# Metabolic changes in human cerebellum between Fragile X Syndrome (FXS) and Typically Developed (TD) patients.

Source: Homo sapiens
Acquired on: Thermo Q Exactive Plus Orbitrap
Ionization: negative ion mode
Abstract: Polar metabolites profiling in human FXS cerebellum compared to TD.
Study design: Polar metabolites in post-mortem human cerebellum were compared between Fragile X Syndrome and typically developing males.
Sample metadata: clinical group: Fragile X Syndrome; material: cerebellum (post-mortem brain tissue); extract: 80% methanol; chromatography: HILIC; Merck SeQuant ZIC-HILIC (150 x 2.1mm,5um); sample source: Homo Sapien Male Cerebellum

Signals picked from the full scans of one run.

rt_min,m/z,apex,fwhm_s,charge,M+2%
11.83,214.073,4.1e4,7,-,-
11.83,203.093,4.0e4,4,-,-
11.83,225.089,4.0e4,4,-,-
11.83,201.078,3.9e4,6,-,-
11.83,123.019,3.8e4,6,-,-
11.83,135.055,3.6e4,6,-,-
11.83,160.062,3.5e4,6,-,-
11.83,97.028,3.4e4,46,-,-
11.83,94.029,3.3e4,48,-,-
11.83,193.073,3.3e4,6,-,-
11.83,115.050,3.2e4,38,-,-
11.83,228.089,3.2e4,4,-,-
11.83,151.050,3.2e4,9,-,-
11.83,138.030,3.0e4,6,-,-
11.83,96.055,3.0e4,6,-,-
11.83,200.057,2.8e4,6,-,-
11.83,230.105,2.8e4,3,-,-
11.83,244.084,2.6e4,6,-,-
11.83,241.084,2.5e4,5,-,-
11.83,126.030,2.5e4,7,-,-
11.83,99.007,2.0e4,10,-,-
11.83,119.060,2.0e4,9,-,-
11.83,239.105,2.0e4,4,-,-
11.83,229.084,1.9e4,4,-,-
11.83,237.090,1.9e4,4,-,-
11.83,232.084,1.8e4,6,-,-
11.86,124.039,1.9e4,26,-,-
11.86,142.050,1.8e4,13,-,-
11.88,182.854,3.8e4,35,-,-
11.88,96.976,1.8e4,16,-,-
11.93,194.876,3.4e4,65,-,-
11.93,338.989,2.1e4,15,-,-
11.93,250.037,2.0e4,4,-,-
11.95,120.065,1.2e5,118,-,-
11.95,152.071,2.1e4,23,-,-
11.95,170.996,2.0e4,7,-,-
11.95,138.019,1.9e4,26,-,-
11.98,115.039,1.5e5,23,-,-
11.98,190.073,2.3e4,13,-,-
11.98,200.094,2.1e4,12,-,-
